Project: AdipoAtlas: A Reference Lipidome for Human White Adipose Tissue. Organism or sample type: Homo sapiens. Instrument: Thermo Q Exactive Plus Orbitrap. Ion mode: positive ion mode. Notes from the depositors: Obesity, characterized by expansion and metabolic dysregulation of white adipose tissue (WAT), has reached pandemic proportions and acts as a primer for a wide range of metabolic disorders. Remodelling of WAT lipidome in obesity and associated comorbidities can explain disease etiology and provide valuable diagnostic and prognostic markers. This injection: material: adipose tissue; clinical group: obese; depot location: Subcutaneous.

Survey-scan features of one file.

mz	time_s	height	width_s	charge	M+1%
847.679	1010	6.4e6	24	-	-
146.980	1010	4.7e6	5	-	-
214.084	1010	2.6e6	13	-	-
144.982	1011	1.1e7	5	-	-
118.087	1012	2.4e6	51	-	-
146.980	1013	4.9e6	4	-	-
677.551	1013	3.1e6	11	1	47
103.956	1013	3.0e6	7	-	-
158.027	1013	2.6e7	3	1	7
672.596	1015	3.2e6	13	-	-
226.952	1015	3.1e6	3	-	-
159.011	1015	1.9e6	6	-	-
158.027	1016	2.5e7	4	-	-
100.076	1016	4.3e6	16	-	-
214.095	1017	2.0e6	12	-	-
144.982	1019	1.1e7	7	-	-
226.952	1019	2.7e6	4	1	4
216.086	1019	1.5e7	90	-	-
141.000	1019	8.1e6	6	1	7
146.980	1019	4.8e6	6	-	-
889.668	1020	3.0e6	16	-	-
745.632	1022	9.6e6	12	-	-
761.605	1022	5.8e6	11	1	50
103.132	1023	1.0e7	3	-	-
742.683	1023	3.0e6	15	-	-
746.635	1024	4.7e6	12	1	25
226.952	1024	2.6e6	6	-	-
214.095	1024	2.1e6	5	-	-
740.676	1025	2.2e7	15	1	50
141.000	1027	7.8e6	7	-	-
226.952	1028	2.4e6	22	-	-
158.027	1029	2.5e7	5	1	6
787.621	1030	9.3e6	19	1	57
103.956	1030	2.5e6	10	-	-
771.647	1031	1.7e7	20	1	53
158.027	1033	2.5e7	9	-	-
141.000	1033	7.3e6	3	-	-
214.084	1033	2.7e6	15	-	-
766.692	1034	5.1e7	20	1	52
103.956	1034	2.2e6	3	-	-
